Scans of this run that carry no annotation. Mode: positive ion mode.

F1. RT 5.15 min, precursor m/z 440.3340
- 124.119 9
- 135.117 19
- 155.108 10
- 161.095 10
- 173.162 10
- 227.129 9
- 233.229 12
- 235.137 10
- 279.238 11
- 301.117 9
- 340.310 12
- 422.316 13
- 438.319 34
- 440.334 100

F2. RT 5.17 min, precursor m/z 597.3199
- 105.070 14
- 133.060 14
- 175.112 19
- 195.123 17
- 212.104 15
- 227.129 15
- 231.220 15
- 360.114 15
- 387.236 27
- 411.238 19
- 415.343 16
- 595.347 38
- 595.401 21
- 597.324 100

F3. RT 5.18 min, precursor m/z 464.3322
- 75.042 10
- 85.029 13
- 141.087 10
- 145.103 11
- 147.113 14
- 289.970 11
- 291.254 11
- 318.242 11
- 341.187 12
- 347.673 11
- 349.182 16
- 390.695 15
- 427.151 11
- 464.334 100

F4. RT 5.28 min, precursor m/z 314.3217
- 95.088 5
- 105.031 6
- 121.106 5
- 125.061 5
- 149.061 11
- 249.230 5
- 264.116 4
- 268.262 100
- 269.267 19
- 281.211 7
- 295.191 5
- 295.225 6
- 311.292 5
- 314.322 33

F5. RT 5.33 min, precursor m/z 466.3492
- 99.083 21
- 104.105 19
- 163.072 21
- 181.087 21
- 201.093 21
- 209.047 20
- 232.103 20
- 232.136 20
- 299.141 24
- 304.163 22
- 311.132 22
- 352.694 22
- 464.260 20
- 466.351 100

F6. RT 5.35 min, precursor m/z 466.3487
- 99.085 10
- 108.088 21
- 148.120 10
- 173.095 11
- 173.129 12
- 209.153 10
- 239.099 11
- 244.120 10
- 311.191 11
- 389.263 10
- 429.299 10
- 456.253 10
- 464.268 11
- 466.353 100

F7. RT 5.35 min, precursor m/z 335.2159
- 114.131 20
- 123.083 16
- 135.115 20
- 155.063 17
- 163.011 21
- 191.058 15
- 241.099 13
- 243.160 13
- 245.065 13
- 250.065 13
- 297.277 16
- 318.186 23
- 327.159 20
- 335.215 100

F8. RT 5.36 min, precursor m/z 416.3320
- 100.071 69
- 105.074 82
- 150.094 62
- 228.129 69
- 273.164 80
- 281.141 91
- 281.191 62
- 334.164 82
- 357.651 96
- 365.143 73
- 379.150 78
- 387.231 67
- 414.319 100
- 416.331 98

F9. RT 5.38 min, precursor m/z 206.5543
- 105.034 100
- 105.064 29
- 105.146 14
- 160.989 24
- 161.991 24
- 179.000 67
- 180.003 25
- 186.048 10
- 195.045 33
- 197.011 28

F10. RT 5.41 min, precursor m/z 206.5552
- 100.991 19
- 105.034 100
- 106.033 16
- 119.088 9
- 143.012 12
- 160.995 33
- 178.989 25
- 179.007 18
- 180.998 13
- 197.006 20
- 198.010 16
- 204.061 23

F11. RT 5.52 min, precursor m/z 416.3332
- 83.048 16
- 97.095 18
- 113.059 19
- 144.066 16
- 171.015 15
- 227.125 35
- 229.159 19
- 230.132 19
- 308.191 16
- 312.693 18
- 357.245 16
- 381.266 16
- 406.226 18
- 416.337 100

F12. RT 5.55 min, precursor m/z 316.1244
- 81.069 16
- 95.077 14
- 107.074 17
- 111.080 15
- 149.058 100
- 149.137 22
- 150.045 15
- 150.066 15
- 159.134 14
- 161.059 15
- 198.122 17
- 247.207 16
- 299.236 25
- 314.235 20

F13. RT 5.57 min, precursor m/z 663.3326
- 99.047 8
- 210.121 8
- 249.118 12
- 250.114 8
- 311.122 8
- 321.219 8
- 435.345 8
- 437.215 16
- 461.212 8
- 475.225 11
- 477.238 9
- 489.497 9
- 661.426 10
- 663.334 100

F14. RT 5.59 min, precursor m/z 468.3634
- 95.086 100
- 99.077 84
- 149.132 89
- 175.146 73
- 184.070 76
- 268.226 81
- 281.177 73
- 289.188 76
- 307.262 78
- 308.289 95
- 347.161 87
- 362.226 76
- 365.269 89
- 433.295 84

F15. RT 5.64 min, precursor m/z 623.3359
- 90.065 28
- 109.097 36
- 155.078 30
- 214.048 26
- 227.126 44
- 272.838 26
- 294.129 26
- 314.233 27
- 418.226 26
- 425.215 28
- 425.305 27
- 621.343 42
- 621.387 31
- 623.339 100

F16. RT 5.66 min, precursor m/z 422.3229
- 86.032 14
- 93.070 12
- 110.068 13
- 133.097 12
- 177.083 13
- 239.157 16
- 261.214 16
- 320.293 63
- 321.297 49
- 341.131 14
- 400.132 13
- 405.250 13
- 413.692 12
- 422.324 100

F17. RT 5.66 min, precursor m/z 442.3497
- 85.028 10
- 86.029 6
- 93.070 6
- 145.049 6
- 157.050 7
- 165.125 6
- 204.117 7
- 229.072 7
- 239.262 7
- 242.182 7
- 296.161 6
- 338.304 8
- 372.232 6
- 442.352 100

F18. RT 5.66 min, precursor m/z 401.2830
- 83.050 10
- 184.081 8
- 185.128 10
- 201.141 9
- 203.134 10
- 231.945 9
- 261.224 10
- 278.096 11
- 288.182 9
- 324.123 9
- 341.126 10
- 358.219 12
- 399.328 18
- 401.285 100

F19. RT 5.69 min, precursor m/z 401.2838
- 136.970 5
- 151.103 4
- 182.047 5
- 236.149 5
- 255.049 6
- 255.154 6
- 269.153 4
- 281.157 4
- 296.301 5
- 384.773 5
- 399.328 40
- 399.446 5
- 399.690 6
- 401.286 100

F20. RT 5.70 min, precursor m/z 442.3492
- 85.100 8
- 123.111 10
- 135.150 9
- 143.033 11
- 144.104 10
- 151.128 8
- 157.108 10
- 175.146 8
- 201.150 9
- 305.237 8
- 423.331 17
- 424.324 11
- 426.243 10
- 442.353 100

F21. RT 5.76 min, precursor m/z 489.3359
- 122.064 17
- 175.098 16
- 194.128 19
- 237.161 16
- 264.151 16
- 271.189 16
- 276.064 16
- 339.230 18
- 366.194 16
- 429.248 16
- 469.344 16
- 472.365 15
- 487.268 21
- 489.339 100

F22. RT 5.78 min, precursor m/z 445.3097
- 121.109 20
- 133.101 20
- 137.132 19
- 185.134 20
- 193.122 20
- 195.028 20
- 268.213 16
- 272.171 23
- 375.201 16
- 402.134 24
- 406.165 16
- 428.226 16
- 443.265 17
- 445.315 100

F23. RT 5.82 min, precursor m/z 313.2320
- 109.104 5
- 148.120 4
- 149.060 10
- 163.008 5
- 191.104 4
- 213.050 4
- 237.212 5
- 261.221 5
- 267.196 5
- 269.264 4
- 277.171 5
- 283.281 4
- 311.131 4
- 313.234 100

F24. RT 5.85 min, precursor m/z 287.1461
- 84.935 15
- 113.058 100
- 114.062 32
- 172.992 14
- 231.217 25
- 233.190 15
- 240.237 22
- 253.217 16
- 268.298 19
- 269.212 12
- 271.215 22
- 285.286 14

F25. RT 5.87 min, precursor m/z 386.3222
- 89.938 24
- 115.039 23
- 243.163 66
- 261.176 33
- 288.193 21
- 297.153 24
- 305.199 27
- 349.139 23
- 351.684 24
- 353.273 21
- 365.193 24
- 367.143 47
- 368.152 22
- 386.325 100

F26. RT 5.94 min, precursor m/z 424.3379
- 83.052 8
- 85.033 9
- 91.052 6
- 125.095 6
- 136.973 5
- 189.043 6
- 195.115 5
- 197.159 6
- 258.112 6
- 295.265 6
- 363.186 6
- 365.273 6
- 406.166 8
- 424.340 100

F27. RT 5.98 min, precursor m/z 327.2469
- 117.103 11
- 174.991 8
- 231.244 10
- 232.233 7
- 233.111 8
- 243.905 7
- 248.255 10
- 268.259 11
- 277.194 8
- 281.284 8
- 292.128 8
- 292.230 8
- 325.231 8
- 327.248 100

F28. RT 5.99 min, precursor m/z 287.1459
- 113.030 15
- 113.060 100
- 113.095 16
- 114.067 16
- 135.117 26
- 181.094 17
- 197.201 12
- 240.206 18
- 269.202 13
- 271.217 17
- 285.293 11

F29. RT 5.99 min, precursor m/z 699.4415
- 107.084 10
- 125.099 11
- 220.986 10
- 245.138 10
- 295.186 12
- 309.170 11
- 451.217 10
- 469.345 10
- 663.425 10
- 681.413 10
- 683.440 11
- 696.426 10
- 697.406 25
- 699.442 100

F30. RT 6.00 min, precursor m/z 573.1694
- 101.051 2
- 109.101 2
- 143.104 2
- 227.126 1
- 233.082 3
- 235.201 1
- 311.147 2
- 338.199 2
- 381.089 6
- 401.171 2
- 456.265 1
- 539.359 2
- 559.304 2
- 573.172 100

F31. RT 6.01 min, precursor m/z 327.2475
- 109.101 10
- 121.115 15
- 123.113 11
- 168.149 18
- 179.108 20
- 248.263 14
- 295.199 13
- 307.184 10
- 310.310 31
- 311.313 11
- 325.150 12
- 325.225 11
- 325.286 13
- 327.249 100

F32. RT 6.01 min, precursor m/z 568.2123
- 105.031 37
- 149.057 100
- 193.065 27
- 193.087 86
- 223.125 26
- 236.133 36
- 252.137 28
- 275.119 26
- 341.099 98
- 342.093 32
- 449.262 25
- 453.345 33
- 566.284 48
- 566.407 31

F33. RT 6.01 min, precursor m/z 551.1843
- 95.049 19
- 105.035 37
- 149.058 100
- 150.064 34
- 193.086 94
- 195.075 19
- 217.150 26
- 240.098 24
- 271.091 22
- 274.132 21
- 341.095 29
- 513.352 21
- 549.413 22
- 551.179 21

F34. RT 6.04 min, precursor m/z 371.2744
- 99.079 19
- 105.036 18
- 167.107 16
- 183.118 17
- 187.028 16
- 199.099 17
- 275.256 28
- 297.201 16
- 319.291 16
- 343.180 16
- 354.266 21
- 356.221 28
- 369.249 16
- 371.279 100

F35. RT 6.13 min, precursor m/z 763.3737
- 208.106 5
- 221.059 6
- 255.106 5
- 289.184 6
- 297.187 6
- 297.245 7
- 321.140 13
- 341.220 6
- 341.264 28
- 365.134 22
- 366.136 11
- 421.231 100
- 422.233 20
- 566.336 5

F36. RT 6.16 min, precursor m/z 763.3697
- 164.084 17
- 284.157 17
- 315.173 23
- 336.330 18
- 341.269 100
- 342.268 52
- 365.134 71
- 366.147 24
- 417.798 16
- 421.221 98
- 422.226 30
- 423.233 20
- 437.200 17
- 761.411 18

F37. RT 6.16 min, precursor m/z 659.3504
- 107.087 11
- 177.113 18
- 215.144 10
- 269.183 10
- 276.094 11
- 297.239 10
- 319.220 13
- 365.136 100
- 366.134 36
- 486.217 12
- 514.338 11
- 614.445 11
- 641.438 13
- 657.415 13

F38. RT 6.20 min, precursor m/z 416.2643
- 107.070 14
- 127.065 15
- 133.062 16
- 134.089 19
- 137.106 23
- 222.971 25
- 237.215 15
- 309.058 18
- 319.283 100
- 320.294 27
- 336.312 23
- 358.186 18
- 383.271 16
- 414.246 15

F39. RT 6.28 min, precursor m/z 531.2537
- 189.104 15
- 201.186 9
- 227.128 20
- 243.121 9
- 339.248 10
- 362.234 11
- 369.229 9
- 399.272 9
- 411.300 10
- 452.302 10
- 513.337 11
- 514.341 14
- 529.324 22
- 531.255 100

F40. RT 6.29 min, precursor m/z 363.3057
- 101.097 63
- 117.088 70
- 149.081 67
- 149.105 100
- 151.153 100
- 160.118 81
- 166.082 74
- 169.191 74
- 171.015 70
- 185.078 74
- 195.053 81
- 195.122 95
- 209.143 77
- 215.145 79

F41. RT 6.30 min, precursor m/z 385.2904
- 117.051 15
- 130.054 14
- 173.154 12
- 189.125 13
- 238.173 10
- 246.147 10
- 281.131 12
- 298.146 14
- 367.132 12
- 369.160 10
- 369.192 11
- 383.201 55
- 383.283 9
- 385.290 100

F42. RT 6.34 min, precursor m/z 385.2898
- 91.054 11
- 109.101 11
- 123.041 9
- 127.058 11
- 163.075 12
- 175.118 12
- 209.116 9
- 222.196 9
- 249.115 9
- 339.098 9
- 355.174 9
- 369.168 15
- 383.263 14
- 385.291 100

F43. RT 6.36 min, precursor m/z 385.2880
- 91.053 6
- 109.103 8
- 161.095 5
- 215.107 4
- 233.126 5
- 249.108 5
- 261.038 5
- 263.198 7
- 267.122 5
- 305.213 5
- 349.220 5
- 357.102 5
- 369.166 6
- 385.292 100

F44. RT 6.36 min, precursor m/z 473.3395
- 83.050 27
- 87.044 22
- 95.086 25
- 115.076 19
- 133.085 19
- 188.157 18
- 217.142 17
- 233.157 27
- 241.074 21
- 255.189 19
- 340.673 23
- 429.150 18
- 471.336 21
- 473.346 100

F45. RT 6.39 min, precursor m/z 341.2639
- 86.069 12
- 111.090 11
- 149.095 12
- 163.064 15
- 163.080 14
- 181.126 12
- 181.158 11
- 225.126 12
- 239.121 14
- 251.231 12
- 259.213 11
- 293.218 18
- 307.265 16
- 341.266 100

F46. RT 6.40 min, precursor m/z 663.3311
- 247.128 2
- 283.111 3
- 331.164 3
- 349.178 2
- 543.385 11
- 544.384 5
- 559.375 2
- 562.403 2
- 563.405 3
- 583.371 2
- 583.429 2
- 655.380 2
- 661.457 2
- 663.336 100

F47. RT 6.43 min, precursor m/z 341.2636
- 93.074 15
- 104.020 14
- 105.029 32
- 106.020 17
- 156.089 14
- 181.116 14
- 240.229 25
- 265.255 15
- 295.269 14
- 309.189 13
- 312.151 15
- 320.229 16
- 325.280 14
- 341.266 100

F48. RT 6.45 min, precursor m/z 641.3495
- 133.084 6
- 137.132 7
- 141.167 6
- 155.145 6
- 184.072 9
- 229.076 6
- 250.166 6
- 307.252 6
- 539.421 6
- 561.398 100
- 562.399 40
- 563.408 14
- 625.452 10
- 639.411 8

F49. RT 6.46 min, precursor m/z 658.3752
- 107.087 6
- 177.102 6
- 253.202 7
- 297.174 10
- 307.262 7
- 309.136 7
- 317.185 6
- 453.337 14
- 543.384 9
- 561.300 6
- 561.398 100
- 562.401 40
- 563.401 13
- 655.404 11

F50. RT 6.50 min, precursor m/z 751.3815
- 102.065 5
- 309.129 5
- 364.112 6
- 402.238 5
- 631.435 16
- 632.447 7
- 635.403 7
- 649.443 5
- 650.455 7
- 651.451 8
- 672.507 6
- 747.882 5
- 749.456 6
- 751.390 100

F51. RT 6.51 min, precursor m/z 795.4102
- 90.067 8
- 169.101 8
- 291.210 9
- 329.210 9
- 409.191 9
- 429.245 8
- 494.241 8
- 675.463 16
- 676.477 11
- 694.475 16
- 695.487 15
- 715.508 11
- 717.531 9
- 795.414 100

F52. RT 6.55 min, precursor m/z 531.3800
- 109.105 14
- 123.120 13
- 125.099 12
- 213.094 18
- 233.078 15
- 310.661 12
- 319.217 16
- 321.905 12
- 327.240 12
- 353.236 12
- 354.266 12
- 511.310 15
- 529.367 21
- 531.387 100

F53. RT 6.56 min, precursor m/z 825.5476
- 133.085 11
- 153.118 10
- 249.168 14
- 343.232 11
- 365.143 16
- 435.311 11
- 487.104 13
- 531.248 12
- 621.321 11
- 663.318 11
- 667.371 11
- 823.494 19
- 823.563 11
- 825.553 100

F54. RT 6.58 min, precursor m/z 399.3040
- 127.110 7
- 137.099 7
- 151.094 7
- 158.994 7
- 159.114 7
- 166.092 7
- 205.118 12
- 319.280 9
- 326.218 7
- 377.995 7
- 383.314 8
- 394.222 7
- 397.295 9
- 399.309 100

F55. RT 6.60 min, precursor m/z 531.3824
- 84.053 6
- 85.104 6
- 123.114 8
- 178.121 7
- 201.157 8
- 242.182 8
- 277.221 6
- 283.174 6
- 327.918 7
- 393.258 7
- 451.366 11
- 473.340 7
- 485.343 7
- 531.387 100

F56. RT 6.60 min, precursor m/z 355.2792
- 123.114 9
- 133.095 9
- 167.148 10
- 171.051 13
- 189.040 11
- 218.971 9
- 289.103 10
- 293.215 8
- 294.300 8
- 311.219 11
- 321.291 11
- 333.209 14
- 353.266 14
- 355.280 100

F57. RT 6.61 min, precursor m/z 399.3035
- 79.017 6
- 93.068 7
- 151.096 13
- 173.125 6
- 208.135 6
- 256.234 5
- 271.081 5
- 296.291 15
- 297.304 5
- 320.285 8
- 381.188 7
- 390.242 6
- 397.298 12
- 399.308 100

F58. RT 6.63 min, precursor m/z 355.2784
- 131.092 8
- 243.215 7
- 245.116 8
- 267.063 6
- 280.256 7
- 292.240 9
- 303.996 8
- 312.368 6
- 334.874 7
- 340.157 6
- 351.844 6
- 353.156 7
- 353.265 6
- 355.281 100

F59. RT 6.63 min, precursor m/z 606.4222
- 95.084 6
- 125.094 4
- 168.110 4
- 271.176 7
- 305.240 4
- 356.052 4
- 357.217 7
- 432.319 5
- 438.228 5
- 463.302 5
- 530.207 4
- 566.445 6
- 603.411 5
- 606.424 100

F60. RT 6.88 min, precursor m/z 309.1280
- 143.102 2
- 157.105 2
- 171.006 2
- 182.993 2
- 185.114 3
- 205.151 3
- 211.156 4
- 218.865 2
- 220.890 3
- 293.050 3
- 293.248 2
- 307.163 2
- 307.261 2
- 309.130 100

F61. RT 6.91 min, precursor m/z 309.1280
- 149.012 3
- 163.109 3
- 176.133 5
- 193.152 4
- 217.268 3
- 219.873 4
- 220.879 4
- 232.187 3
- 240.122 3
- 247.034 4
- 275.961 4
- 293.224 4
- 306.692 2
- 309.129 100

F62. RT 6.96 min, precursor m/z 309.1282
- 123.085 3
- 137.132 4
- 151.111 3
- 169.119 4
- 177.094 3
- 211.015 3
- 223.093 4
- 227.136 3
- 286.058 3
- 287.123 3
- 294.069 3
- 303.827 3
- 307.151 3
- 309.130 100

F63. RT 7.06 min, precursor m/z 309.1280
- 95.086 4
- 97.069 4
- 107.068 3
- 128.004 3
- 200.867 5
- 221.044 3
- 223.086 4
- 236.905 3
- 251.193 3
- 270.288 3
- 273.104 3
- 274.891 3
- 290.292 4
- 309.130 100

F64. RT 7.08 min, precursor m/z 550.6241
- 101.067 11
- 116.959 12
- 178.113 9
- 217.139 9
- 279.163 12
- 298.349 21
- 403.235 9
- 459.260 11
- 463.254 9
- 548.283 11
- 548.348 67
- 548.610 9
- 548.849 27
- 550.623 100

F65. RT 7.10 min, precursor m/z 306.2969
- 94.910 13
- 133.104 87
- 179.148 59
- 248.841 35
- 258.857 61
- 285.017 46
- 289.278 100
- 290.292 59
- 291.253 35
- 291.281 59

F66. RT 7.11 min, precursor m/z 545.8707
- 85.102 75
- 125.090 73
- 133.085 55
- 221.136 65
- 233.074 73
- 245.132 59
- 308.222 67
- 330.193 59
- 430.334 67
- 449.281 71
- 465.293 69
- 507.267 59
- 534.885 57
- 545.877 100

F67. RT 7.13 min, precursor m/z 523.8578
- 89.057 65
- 111.119 42
- 133.086 50
- 161.118 42
- 177.115 41
- 287.140 66
- 359.662 45
- 374.218 48
- 389.315 42
- 403.232 100
- 483.205 51
- 484.209 51
- 501.200 57
- 521.340 47

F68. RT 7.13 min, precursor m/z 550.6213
- 97.101 9
- 209.101 9
- 219.178 9
- 296.342 9
- 313.204 9
- 326.384 10
- 337.237 9
- 369.288 9
- 449.254 9
- 482.326 9
- 547.367 13
- 548.360 9
- 548.622 12
- 550.629 100

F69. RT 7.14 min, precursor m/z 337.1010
- 107.083 18
- 191.033 15
- 240.231 17
- 266.040 20
- 268.194 18
- 284.242 19
- 285.257 9
- 317.200 7
- 319.285 18
- 335.259 14
- 337.102 100

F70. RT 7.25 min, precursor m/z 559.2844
- 89.062 6
- 124.988 5
- 157.156 5
- 205.012 5
- 231.084 6
- 247.154 6
- 275.192 5
- 283.168 6
- 303.209 6
- 436.292 5
- 449.325 5
- 479.328 6
- 479.389 10
- 559.288 100

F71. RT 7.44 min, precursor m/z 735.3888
- 133.086 4
- 184.072 4
- 189.100 4
- 239.090 7
- 257.063 4
- 283.101 4
- 491.289 4
- 571.249 4
- 615.450 31
- 616.452 4
- 633.464 12
- 634.462 5
- 655.426 4
- 735.392 100

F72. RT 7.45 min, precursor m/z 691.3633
- 135.105 4
- 191.132 4
- 309.128 4
- 325.265 3
- 449.269 3
- 455.354 3
- 490.194 4
- 571.417 10
- 572.429 8
- 586.339 4
- 611.405 6
- 611.473 5
- 654.412 4
- 691.366 100

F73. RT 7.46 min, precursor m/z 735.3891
- 127.076 5
- 139.048 4
- 219.995 4
- 306.131 4
- 395.226 7
- 435.316 4
- 603.313 4
- 615.440 10
- 616.446 9
- 634.456 5
- 655.498 4
- 656.494 4
- 699.487 4
- 735.393 100

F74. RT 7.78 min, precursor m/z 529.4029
- 107.086 2
- 133.085 2
- 189.089 3
- 191.181 3
- 203.109 2
- 233.114 2
- 240.147 3
- 258.255 2
- 336.133 2
- 339.225 2
- 445.924 3
- 527.323 2
- 527.359 2
- 529.407 100

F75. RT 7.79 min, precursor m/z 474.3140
- 88.067 24
- 232.121 25
- 247.116 24
- 248.875 25
- 251.047 26
- 261.099 26
- 265.150 25
- 313.277 33
- 363.162 23
- 393.206 22
- 437.232 29
- 463.320 30
- 472.382 27
- 474.310 100

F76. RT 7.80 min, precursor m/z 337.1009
- 165.023 10
- 185.012 11
- 189.861 8
- 236.877 10
- 245.172 13
- 270.133 5
- 308.260 10
- 312.062 9
- 335.172 9
- 335.253 8
- 337.104 100

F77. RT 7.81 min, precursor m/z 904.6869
- 117.088 25
- 173.153 83
- 174.154 43
- 231.159 23
- 231.191 35
- 251.047 24
- 379.276 23
- 545.284 26
- 561.346 23
- 586.622 23
- 837.599 25
- 887.492 24
- 900.276 46
- 904.698 100

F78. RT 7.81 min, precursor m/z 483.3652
- 99.081 20
- 107.072 23
- 107.090 21
- 122.086 26
- 125.099 31
- 173.114 25
- 227.132 25
- 239.151 23
- 263.052 23
- 277.137 19
- 405.450 19
- 463.370 19
- 481.358 32
- 483.371 100

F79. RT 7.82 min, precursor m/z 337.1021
- 157.108 9
- 219.101 19
- 257.133 3
- 267.160 14
- 277.141 13
- 335.177 14
- 335.220 14
- 335.264 10
- 337.104 100

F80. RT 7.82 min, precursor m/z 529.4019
- 115.052 9
- 194.939 8
- 235.121 8
- 238.050 7
- 239.156 7
- 263.171 8
- 299.288 8
- 315.710 7
- 316.305 8
- 340.286 7
- 449.381 10
- 508.653 8
- 509.383 8
- 529.406 100

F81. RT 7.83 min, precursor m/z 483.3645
- 79.091 20
- 97.101 22
- 123.113 30
- 126.099 21
- 189.089 28
- 225.248 26
- 239.237 21
- 296.998 20
- 330.312 24
- 405.356 35
- 405.368 40
- 463.392 37
- 465.332 44
- 483.360 100

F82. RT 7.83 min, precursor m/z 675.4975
- 117.079 5
- 117.094 6
- 158.125 5
- 351.224 4
- 369.199 5
- 375.184 5
- 404.981 4
- 437.231 6
- 496.820 5
- 589.351 5
- 622.394 6
- 672.514 17
- 673.509 17
- 675.500 100

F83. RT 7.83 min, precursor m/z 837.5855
- 87.042 9
- 116.067 10
- 134.089 9
- 137.129 8
- 335.191 13
- 348.323 10
- 564.347 10
- 705.512 10
- 721.422 9
- 786.562 10
- 834.638 14
- 835.552 8
- 835.654 12
- 837.586 100

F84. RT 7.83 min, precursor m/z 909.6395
- 168.112 16
- 173.151 15
- 221.160 19
- 254.156 12
- 265.026 12
- 281.050 13
- 383.270 13
- 385.261 14
- 458.253 12
- 563.373 21
- 602.389 16
- 904.668 16
- 905.861 19
- 909.648 100

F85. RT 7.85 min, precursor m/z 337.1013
- 217.195 13
- 241.058 11
- 251.085 9
- 296.319 6
- 309.100 17
- 335.176 9
- 337.102 100

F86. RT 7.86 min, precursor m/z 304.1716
- 113.059 100
- 114.061 15
- 238.880 15
- 243.209 13
- 263.899 24
- 265.915 18
- 275.049 17
- 279.929 16
- 285.259 12

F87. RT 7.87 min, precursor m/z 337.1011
- 153.122 17
- 205.109 14
- 237.197 3
- 279.850 11
- 281.010 3
- 333.386 7
- 335.334 14
- 337.100 100

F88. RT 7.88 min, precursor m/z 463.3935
- 97.095 32
- 99.119 25
- 121.099 30
- 127.145 26
- 139.076 28
- 145.120 26
- 178.089 28
- 213.228 26
- 271.266 100
- 329.170 28
- 329.299 27
- 338.115 26
- 383.315 38
- 445.389 39

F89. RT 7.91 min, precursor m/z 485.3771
- 125.132 9
- 147.062 12
- 167.107 8
- 177.128 14
- 181.123 14
- 195.122 21
- 203.151 12
- 215.014 10
- 231.193 9
- 405.353 36
- 462.201 8
- 465.495 8
- 483.377 14
- 485.379 100

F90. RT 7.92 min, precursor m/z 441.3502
- 89.064 8
- 97.067 9
- 125.128 10
- 141.129 7
- 151.094 8
- 177.099 8
- 251.139 9
- 271.068 10
- 325.153 7
- 361.326 7
- 362.343 10
- 367.166 8
- 438.510 10
- 441.354 100

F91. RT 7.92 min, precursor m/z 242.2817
- 95.082 26
- 105.066 33
- 213.780 7
- 227.174 27
- 242.280 100

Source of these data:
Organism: Homo sapiens
MS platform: maXis
Material: skin swab, armpit
Method: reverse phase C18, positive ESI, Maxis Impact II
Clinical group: healthy
Time: Week 3
Data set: Lululemon clothes study
